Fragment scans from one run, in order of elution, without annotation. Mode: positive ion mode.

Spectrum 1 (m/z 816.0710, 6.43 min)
816.061 <100>
814.558 <11>
813.074 <4>
355.069 <3>
813.591 <3>
157.102 <3>
117.085 <3>
215.145 <3>
621.418 <2>
299.063 <2>
445.115 <2>
814.086 <2>
356.070 <2>
204.158 <2>

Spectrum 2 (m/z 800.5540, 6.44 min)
273.188 <100>
175.129 <98>
117.086 <87>
157.121 <70>
447.294 <66>
186.118 <55>
101.093 <54>
621.428 <54>
505.328 <50>
244.168 <48>
798.543 <39>
737.509 <37>
563.384 <37>
291.212 <36>

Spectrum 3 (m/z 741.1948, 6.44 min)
299.063 <100>
503.109 <76>
300.062 <43>
429.086 <43>
504.100 <42>
359.028 <33>
433.302 <25>
467.296 <25>
505.104 <23>
430.095 <23>
355.067 <21>
431.087 <21>
341.016 <19>
438.290 <19>

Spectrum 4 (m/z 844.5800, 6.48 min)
844.580 <100>
841.911 <14>
841.709 <11>
842.078 <11>
475.287 <10>
770.617 <9>
842.573 <9>
157.102 <8>
157.117 <7>
841.533 <7>
109.086 <7>
417.912 <7>
313.204 <7>
665.631 <7>

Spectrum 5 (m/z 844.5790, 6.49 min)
844.581 <100>
842.107 <9>
841.581 <8>
842.584 <8>
117.088 <6>
233.180 <5>
215.167 <5>
534.369 <5>
389.257 <4>
841.712 <4>
682.630 <4>
841.929 <4>
305.172 <4>
697.785 <4>

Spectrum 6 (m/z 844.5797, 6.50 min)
844.580 <100>
842.592 <6>
842.110 <5>
175.133 <4>
186.122 <4>
843.067 <3>
841.632 <3>
215.148 <3>
841.077 <2>
534.360 <2>
708.383 <2>
206.139 <2>
244.161 <2>
793.553 <2>

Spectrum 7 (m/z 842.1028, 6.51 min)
842.106 <100>
185.114 <65>
389.776 <55>
389.251 <55>
117.085 <48>
166.124 <39>
175.127 <39>
365.138 <39>
564.392 <38>
360.261 <34>
499.337 <34>
271.153 <31>
814.133 <29>
97.058 <28>

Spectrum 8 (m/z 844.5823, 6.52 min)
844.579 <100>
842.599 <7>
157.095 <3>
215.145 <2>
779.373 <2>
841.912 <2>
843.079 <2>
186.123 <2>
563.393 <2>
842.265 <2>
175.129 <2>
842.101 <2>
185.119 <2>
842.750 <2>

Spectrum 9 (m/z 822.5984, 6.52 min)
175.131 <100>
233.176 <51>
117.088 <32>
166.126 <30>
108.082 <29>
137.102 <28>
204.151 <27>
291.219 <27>
99.073 <24>
115.072 <23>
157.119 <18>
173.119 <16>
195.146 <12>
337.104 <12>

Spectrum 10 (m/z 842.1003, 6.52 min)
389.264 <100>
365.127 <80>
621.416 <80>
331.202 <63>
842.101 <63>
215.142 <60>
121.102 <57>
483.791 <57>
175.135 <56>
87.039 <54>
157.119 <54>
233.176 <53>
499.336 <51>
195.148 <46>

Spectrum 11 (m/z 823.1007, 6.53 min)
233.174 <100>
175.131 <78>
137.103 <51>
291.218 <35>
115.072 <32>
262.193 <31>
117.086 <30>
157.120 <27>
204.155 <24>
108.081 <23>
99.077 <22>
101.092 <17>
166.126 <17>
425.310 <14>

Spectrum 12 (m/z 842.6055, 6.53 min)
842.601 <100>
117.088 <90>
447.297 <50>
157.120 <40>
621.414 <35>
499.341 <34>
99.076 <28>
175.132 <28>
679.429 <28>
273.186 <27>
450.199 <25>
118.092 <24>
525.355 <23>
840.587 <23>

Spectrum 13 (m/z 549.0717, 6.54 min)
108.082 <100>
175.130 <54>
298.348 <47>
115.072 <40>
87.038 <35>
117.088 <33>
137.104 <27>
99.077 <22>
166.128 <22>
100.078 <20>
545.986 <19>
547.377 <17>
226.044 <17>
195.148 <16>

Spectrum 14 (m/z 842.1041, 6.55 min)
233.172 <100>
244.162 <82>
842.106 <72>
737.495 <67>
166.124 <61>
175.132 <56>
563.390 <54>
621.420 <54>
115.077 <44>
186.123 <44>
157.119 <36>
302.211 <35>
407.168 <33>
679.507 <33>

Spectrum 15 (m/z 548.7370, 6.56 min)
108.081 <100>
117.088 <91>
175.128 <47>
233.172 <37>
137.106 <31>
166.125 <24>
337.097 <23>
115.071 <22>
367.267 <18>
309.235 <17>
309.217 <16>
383.276 <15>
159.137 <14>
99.072 <13>

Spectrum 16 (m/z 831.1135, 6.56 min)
186.122 <100>
829.557 <65>
244.165 <65>
215.144 <63>
505.335 <53>
737.501 <49>
175.129 <47>
679.460 <47>
273.186 <45>
563.382 <44>
117.087 <41>
233.174 <38>
447.293 <36>
622.427 <36>

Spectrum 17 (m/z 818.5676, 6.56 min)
175.131 <100>
233.174 <42>
291.214 <27>
117.087 <27>
157.122 <25>
262.196 <25>
166.123 <25>
349.260 <23>
99.073 <21>
87.039 <19>
115.072 <16>
137.103 <14>
204.158 <14>
483.348 <13>

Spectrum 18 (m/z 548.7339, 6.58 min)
117.089 <100>
108.081 <97>
233.174 <57>
262.260 <55>
99.076 <55>
175.132 <38>
368.269 <33>
137.107 <31>
534.491 <30>
309.234 <28>
546.467 <28>
116.083 <27>
545.396 <27>
337.103 <27>

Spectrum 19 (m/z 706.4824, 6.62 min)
365.136 <100>
706.483 <37>
366.144 <16>
367.143 <8>
365.075 <6>
368.180 <6>
539.262 <6>
648.981 <6>
274.189 <5>
366.092 <5>
265.924 <5>
409.273 <5>
350.198 <4>
416.244 <4>

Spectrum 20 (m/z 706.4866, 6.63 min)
365.136 <100>
706.478 <47>
366.159 <7>
692.090 <7>
233.173 <4>
367.144 <4>
137.105 <4>
629.045 <4>
204.089 <4>
364.959 <4>
415.342 <4>
157.101 <4>
204.151 <4>
703.150 <4>

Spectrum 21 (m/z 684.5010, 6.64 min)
117.087 <100>
166.123 <52>
233.173 <46>
115.073 <40>
175.132 <35>
137.103 <30>
367.145 <29>
291.212 <24>
681.551 <19>
157.118 <19>
195.157 <19>
99.074 <17>
108.084 <15>
425.302 <15>

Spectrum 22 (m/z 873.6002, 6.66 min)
873.596 <100>
525.857 <8>
870.685 <8>
871.631 <8>
448.296 <6>
195.007 <5>
505.333 <5>
869.677 <5>
619.708 <4>
854.806 <4>
377.254 <4>
537.490 <4>
273.206 <4>
471.383 <4>

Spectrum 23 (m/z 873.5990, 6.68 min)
873.603 <100>
438.794 <4>
871.670 <4>
871.124 <4>
283.253 <4>
870.605 <4>
360.258 <4>
391.259 <4>
701.797 <4>
869.650 <4>
215.141 <4>
372.188 <4>
755.657 <4>
870.674 <4>

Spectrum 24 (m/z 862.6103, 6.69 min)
273.189 <100>
117.087 <76>
858.579 <65>
186.124 <62>
215.144 <54>
244.164 <45>
115.074 <44>
859.079 <44>
859.597 <37>
389.259 <34>
563.383 <32>
99.075 <32>
302.210 <30>
291.221 <28>

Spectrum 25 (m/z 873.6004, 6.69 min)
873.604 <100>
871.120 <8>
871.607 <8>
869.655 <4>
175.129 <3>
244.161 <3>
737.494 <3>
871.478 <3>
870.129 <2>
870.664 <2>
359.220 <2>
534.893 <2>
603.414 <2>
853.564 <2>

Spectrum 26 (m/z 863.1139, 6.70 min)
244.164 <100>
186.120 <85>
273.185 <65>
117.086 <57>
302.208 <57>
175.130 <57>
215.148 <52>
447.292 <50>
621.415 <47>
859.076 <45>
157.104 <43>
99.076 <42>
737.503 <41>
679.467 <37>

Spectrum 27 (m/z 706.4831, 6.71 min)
365.136 <100>
706.482 <66>
366.137 <13>
117.086 <9>
233.177 <7>
115.074 <7>
158.120 <6>
438.297 <5>
99.078 <4>
367.159 <4>
190.017 <4>
406.272 <4>
320.679 <4>
325.240 <3>

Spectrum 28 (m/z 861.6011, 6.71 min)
858.584 <100>
117.087 <79>
273.185 <73>
175.129 <73>
186.123 <69>
679.455 <68>
157.119 <65>
859.071 <64>
233.176 <63>
389.263 <61>
244.164 <59>
331.219 <53>
215.143 <47>
101.090 <46>

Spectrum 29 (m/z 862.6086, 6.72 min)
244.164 <100>
186.121 <98>
859.078 <73>
117.087 <63>
563.378 <56>
215.146 <56>
302.205 <56>
858.570 <53>
447.293 <49>
389.254 <47>
273.187 <47>
233.171 <46>
157.118 <44>
679.457 <39>

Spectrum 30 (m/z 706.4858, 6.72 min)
706.485 <100>
365.135 <69>
366.139 <35>
175.129 <8>
641.943 <8>
115.071 <8>
137.106 <8>
204.147 <8>
99.074 <7>
273.187 <7>
108.081 <6>
157.117 <6>
349.266 <6>
505.335 <6>

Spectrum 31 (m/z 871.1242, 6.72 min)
871.115 <100>
117.088 <92>
186.121 <65>
244.164 <59>
175.131 <58>
505.335 <55>
679.474 <50>
737.502 <50>
215.143 <45>
677.438 <43>
814.513 <40>
302.208 <39>
389.245 <36>
265.176 <35>

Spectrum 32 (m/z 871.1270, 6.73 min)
871.115 <100>
621.419 <78>
737.512 <60>
175.130 <58>
302.210 <48>
204.154 <47>
331.211 <35>
866.788 <35>
389.258 <34>
99.078 <32>
505.335 <32>
101.092 <31>
766.683 <29>
447.291 <29>

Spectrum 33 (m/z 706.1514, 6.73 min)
365.136 <100>
706.143 <59>
366.140 <33>
357.205 <7>
137.104 <7>
253.188 <6>
175.135 <6>
260.125 <6>
393.179 <6>
158.119 <6>
117.086 <5>
291.214 <5>
525.354 <5>
228.822 <5>

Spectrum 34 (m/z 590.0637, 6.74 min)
590.066 <100>
587.551 <21>
155.074 <21>
587.049 <19>
115.959 <17>
262.128 <17>
183.076 <16>
228.826 <16>
231.111 <15>
416.954 <15>
508.596 <15>
539.273 <15>
418.275 <14>
93.027 <14>

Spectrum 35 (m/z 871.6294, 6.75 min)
871.618 <100>
186.121 <38>
563.380 <26>
679.458 <26>
870.108 <25>
621.418 <24>
737.492 <21>
117.089 <20>
505.323 <19>
215.130 <19>
869.650 <19>
273.189 <17>
360.748 <16>
97.063 <16>

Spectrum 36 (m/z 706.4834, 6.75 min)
706.487 <100>
365.137 <76>
175.133 <17>
366.139 <13>
328.181 <11>
115.072 <10>
117.086 <9>
344.894 <8>
247.824 <8>
380.749 <7>
157.123 <6>
699.154 <6>
155.083 <5>
233.119 <5>

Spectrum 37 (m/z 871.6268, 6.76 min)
871.626 <100>
273.184 <28>
868.639 <25>
505.340 <22>
621.417 <20>
447.293 <20>
389.247 <19>
737.492 <18>
117.084 <16>
679.460 <15>
360.253 <13>
563.373 <13>
869.524 <13>
738.501 <12>

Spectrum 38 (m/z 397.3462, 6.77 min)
397.351 <100>
395.362 <30>
337.107 <21>
378.006 <18>
261.253 <17>
253.042 <14>
367.992 <11>
133.974 <11>
135.073 <10>
283.000 <9>
199.074 <8>
157.104 <8>
245.220 <8>
357.993 <8>

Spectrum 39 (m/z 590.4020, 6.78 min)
590.398 <100>
337.103 <29>
117.088 <26>
310.311 <24>
587.051 <21>
204.090 <19>
193.772 <17>
386.733 <17>
331.225 <16>
587.457 <16>
433.307 <15>
115.078 <14>
576.525 <14>
99.073 <14>

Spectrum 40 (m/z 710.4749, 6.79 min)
365.134 <100>
706.816 <68>
707.151 <55>
366.138 <37>
706.486 <19>
707.487 <15>
117.086 <14>
175.130 <11>
563.374 <10>
367.143 <10>
87.038 <8>
207.137 <8>
708.619 <7>
707.810 <7>

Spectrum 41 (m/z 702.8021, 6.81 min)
365.138 <100>
438.283 <58>
467.311 <50>
313.196 <45>
305.875 <44>
215.143 <40>
698.991 <38>
447.292 <37>
157.119 <36>
248.165 <36>
380.231 <36>
467.811 <34>
228.813 <32>
364.263 <31>

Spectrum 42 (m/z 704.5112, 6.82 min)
365.134 <100>
366.139 <15>
267.176 <14>
305.872 <10>
233.171 <10>
313.266 <8>
175.131 <8>
174.069 <6>
101.091 <6>
157.120 <6>
261.135 <6>
193.782 <5>
195.144 <5>
115.081 <5>

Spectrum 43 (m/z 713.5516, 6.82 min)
711.576 <100>
713.550 <59>
99.077 <23>
186.122 <13>
291.216 <13>
137.102 <12>
655.371 <10>
175.124 <10>
337.108 <10>
367.211 <10>
264.179 <10>
117.084 <10>
710.473 <9>
595.945 <9>

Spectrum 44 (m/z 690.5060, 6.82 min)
166.128 <100>
175.130 <100>
215.146 <79>
195.148 <68>
117.087 <60>
108.080 <49>
137.104 <42>
195.805 <42>
291.219 <42>
273.191 <35>
279.199 <34>
233.177 <33>
115.071 <30>
186.123 <29>

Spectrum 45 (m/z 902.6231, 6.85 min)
902.622 <100>
900.168 <16>
186.123 <16>
899.128 <13>
621.279 <12>
337.098 <11>
356.066 <11>
521.454 <9>
358.090 <9>
115.074 <9>
227.225 <9>
387.231 <9>
430.294 <9>
313.272 <8>

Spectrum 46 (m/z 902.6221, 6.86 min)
902.622 <100>
900.638 <16>
900.144 <7>
302.208 <5>
710.493 <4>
447.818 <3>
463.780 <3>
482.259 <3>
267.047 <3>
304.111 <3>
862.537 <3>
308.906 <3>
737.505 <3>
822.191 <3>

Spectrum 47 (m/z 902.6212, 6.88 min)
902.621 <100>
901.117 <8>
900.134 <7>
900.644 <6>
899.681 <5>
302.210 <4>
133.085 <4>
737.493 <4>
621.415 <4>
215.139 <4>
854.538 <4>
390.260 <4>
775.540 <3>
252.153 <3>

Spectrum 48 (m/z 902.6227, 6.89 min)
902.621 <100>
900.643 <10>
900.142 <9>
621.417 <3>
273.185 <3>
899.646 <3>
563.377 <3>
117.087 <2>
899.122 <2>
387.241 <2>
899.163 <2>
185.122 <2>
900.508 <2>
289.205 <2>

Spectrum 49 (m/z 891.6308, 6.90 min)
302.206 <100>
186.122 <85>
215.144 <78>
244.167 <71>
888.105 <70>
117.086 <69>
175.128 <67>
887.600 <65>
505.341 <61>
273.188 <58>
888.608 <52>
737.496 <49>
853.583 <44>
331.730 <40>

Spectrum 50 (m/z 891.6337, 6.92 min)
273.188 <100>
117.088 <75>
186.123 <67>
215.145 <57>
244.164 <56>
621.420 <48>
887.597 <46>
447.289 <45>
888.096 <43>
302.209 <42>
679.456 <37>
389.268 <36>
795.545 <36>
175.131 <34>

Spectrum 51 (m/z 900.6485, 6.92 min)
244.166 <100>
900.644 <98>
175.130 <85>
273.192 <74>
186.121 <70>
897.664 <70>
389.250 <68>
157.118 <62>
854.579 <58>
117.089 <56>
302.202 <52>
388.773 <47>
563.483 <47>
101.088 <45>

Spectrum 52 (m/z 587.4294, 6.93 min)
108.083 <100>
175.131 <96>
117.087 <90>
233.173 <63>
558.016 <52>
137.105 <48>
99.076 <33>
157.119 <31>
87.038 <29>
204.152 <27>
115.071 <22>
101.089 <22>
166.128 <20>
559.016 <18>

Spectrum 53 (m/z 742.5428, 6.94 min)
117.089 <100>
99.074 <63>
115.071 <40>
233.170 <37>
434.303 <30>
157.116 <27>
739.595 <26>
137.102 <22>
175.134 <20>
291.224 <18>
87.039 <18>
263.195 <18>
108.081 <17>
166.130 <17>

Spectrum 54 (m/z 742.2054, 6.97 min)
117.087 <100>
175.131 <55>
137.105 <49>
108.080 <34>
233.172 <31>
101.091 <28>
195.147 <23>
166.125 <21>
99.073 <18>
157.120 <16>
467.366 <15>
173.107 <14>
425.316 <13>
204.158 <12>

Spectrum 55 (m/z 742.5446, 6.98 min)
175.131 <100>
117.089 <96>
233.175 <55>
291.213 <41>
166.125 <29>
157.120 <24>
108.083 <22>
99.078 <22>
115.072 <16>
137.107 <15>
231.157 <13>
283.262 <13>
425.316 <12>
433.291 <12>

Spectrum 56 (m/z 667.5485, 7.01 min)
667.547 <100>
664.450 <60>
665.459 <23>
608.401 <21>
552.339 <17>
495.264 <16>
607.385 <14>
312.297 <14>
496.266 <13>
620.432 <13>
665.557 <11>
663.464 <10>
609.401 <9>
128.147 <9>

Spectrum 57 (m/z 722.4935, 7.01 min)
663.455 <100>
551.327 <40>
664.444 <40>
495.270 <24>
607.386 <23>
147.114 <16>
719.394 <16>
283.262 <15>
439.203 <15>
328.097 <13>
552.334 <13>
719.470 <13>
99.075 <11>
116.110 <11>

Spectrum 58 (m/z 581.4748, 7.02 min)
581.474 <100>
558.017 <27>
579.665 <26>
578.661 <25>
411.365 <22>
579.505 <18>
562.532 <15>
265.249 <14>
233.024 <13>
158.983 <12>
209.012 <11>
255.031 <11>
511.231 <11>
353.154 <10>

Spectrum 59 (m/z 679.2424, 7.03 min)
365.136 <100>
337.103 <47>
366.142 <24>
338.109 <8>
367.140 <4>
677.479 <3>
510.331 <3>
677.619 <2>
100.080 <2>
108.080 <2>
189.010 <2>
320.362 <2>
637.447 <2>
243.095 <2>

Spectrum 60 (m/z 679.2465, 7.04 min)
365.136 <100>
337.104 <49>
366.140 <26>
338.114 <5>
337.067 <3>
677.468 <3>
175.139 <3>
195.145 <2>
367.143 <2>
534.379 <2>
108.082 <2>
157.117 <2>
161.000 <2>
338.061 <2>

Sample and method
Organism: Homo sapiens
Instrument: maXis
Clinical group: healthy
Material: skin
Title: DrugMetabolism
MassIVE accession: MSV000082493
